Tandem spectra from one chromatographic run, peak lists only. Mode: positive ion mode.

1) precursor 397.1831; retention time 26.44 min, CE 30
56.3580 76
64.3435 85
71.1020 88
83.8322 77
84.8259 77
153.7287 86
174.8591 100
199.3358 76
255.3286 78

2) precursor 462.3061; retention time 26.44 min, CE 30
64.5756 39
75.6925 35
88.1120 100
373.1302 38

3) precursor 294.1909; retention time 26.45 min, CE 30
50.1515 100
50.2190 93
50.5027 96

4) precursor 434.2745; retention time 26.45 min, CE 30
59.0604 74
74.0962 47
88.1122 100
94.8698 35
128.9539 60

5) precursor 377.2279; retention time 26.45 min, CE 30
59.0604 100
80.8878 34
128.9537 82
185.8480 31
286.2111 39

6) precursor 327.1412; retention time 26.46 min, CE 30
58.1007 83
59.3170 79
85.6123 70
123.0412 100
130.4544 84

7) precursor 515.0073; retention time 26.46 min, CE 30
59.0602 100
140.0879 63
288.9816 73
333.1696 74

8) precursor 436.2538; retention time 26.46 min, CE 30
94.2190 36
149.0234 100
149.1019 41

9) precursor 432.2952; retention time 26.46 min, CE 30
59.0604 34
67.0968 37
74.0966 39
88.1118 81
104.9929 53
117.9999 39
186.9957 100
190.1237 37
319.3249 38

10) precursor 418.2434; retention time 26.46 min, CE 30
59.0603 60
88.1119 100
123.9100 45
188.0323 49
300.8694 46

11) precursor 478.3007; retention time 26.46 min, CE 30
78.5297 23
88.1119 100
120.0508 23
208.7587 23

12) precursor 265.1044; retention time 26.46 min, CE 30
76.1483 48
76.7338 40
128.8568 42
265.1060 100

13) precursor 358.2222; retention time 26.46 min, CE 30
76.6821 45
77.7960 30
88.1120 100
97.7024 34
140.0828 33
143.4365 35
147.6264 35
160.4907 36
164.8991 30
232.4344 32

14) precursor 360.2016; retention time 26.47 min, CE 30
55.9740 48
59.0606 65
71.8876 42
88.1121 100
138.1081 38
207.7700 41

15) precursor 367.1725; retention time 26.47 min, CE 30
50.7634 89
70.7566 94
75.6578 79
86.5109 92
97.1704 93
207.3129 96
223.7204 98
259.6530 100

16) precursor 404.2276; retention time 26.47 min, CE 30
74.0960 34
88.1119 100
116.8901 27
162.1830 28
164.9216 67
191.1056 28

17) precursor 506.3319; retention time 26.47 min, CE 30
80.9358 50
88.1121 100
176.0641 52
203.1322 51
280.1637 45
388.4647 68

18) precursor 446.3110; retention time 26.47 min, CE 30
59.0605 27
59.4829 23
63.3466 21
83.6206 22
88.1119 100
93.6671 30

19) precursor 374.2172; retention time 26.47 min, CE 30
68.9834 29
73.9685 28
74.0964 32
88.1121 100
128.9535 54
175.0944 27
204.9122 28

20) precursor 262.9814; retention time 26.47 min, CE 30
73.0259 14
96.0451 18
104.9920 27
132.1384 53
142.9390 53
147.0460 15
164.9209 100
185.8757 14
235.2668 17

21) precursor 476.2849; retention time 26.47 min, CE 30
59.0601 100
79.9865 55
88.1119 78
306.8529 98
354.2448 57
425.1733 52

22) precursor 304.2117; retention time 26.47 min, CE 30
55.3712 96
79.3895 100
90.4544 93
103.0220 94

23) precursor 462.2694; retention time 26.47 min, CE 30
64.9984 28
88.1119 100
142.9346 30
185.1842 33
215.9330 31
305.6940 32
445.8300 31

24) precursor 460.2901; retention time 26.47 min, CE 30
88.1120 100
102.1278 74
114.9163 51
119.0855 89
124.9145 49

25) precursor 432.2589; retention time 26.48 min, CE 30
59.0600 28
74.0965 40
88.1120 100
104.9921 43
141.8590 25
306.8536 32

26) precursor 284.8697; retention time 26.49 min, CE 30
53.9639 13
122.1020 13
164.9202 100

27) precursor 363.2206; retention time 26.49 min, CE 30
53.7351 44
56.7169 51
56.7830 43
59.0606 58
71.9614 43
75.8162 49
104.9921 100
153.2632 45

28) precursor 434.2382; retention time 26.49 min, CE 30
64.9614 43
73.0805 45
74.0961 67
88.1120 100
307.3303 44
330.9191 41

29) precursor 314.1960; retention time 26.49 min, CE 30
60.4996 79
73.8273 80
140.8865 100
210.1530 97

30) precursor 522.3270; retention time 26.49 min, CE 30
88.1114 93
121.9995 100
283.5262 88
357.3312 84

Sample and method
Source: Caenorhabditis elegans
Mass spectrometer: Thermo Orbitrap ID-X Tribrid
Run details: material: whole worms (day 1 adults); time: day 1 adult; medium: NGM plates with OP50, 51 mM NaCl; method: positive mode lipidomics, C18; genotype: osm-8(dr170) ptr-23(dr180) double mutant; sample source: C.Elegans tissue
Project: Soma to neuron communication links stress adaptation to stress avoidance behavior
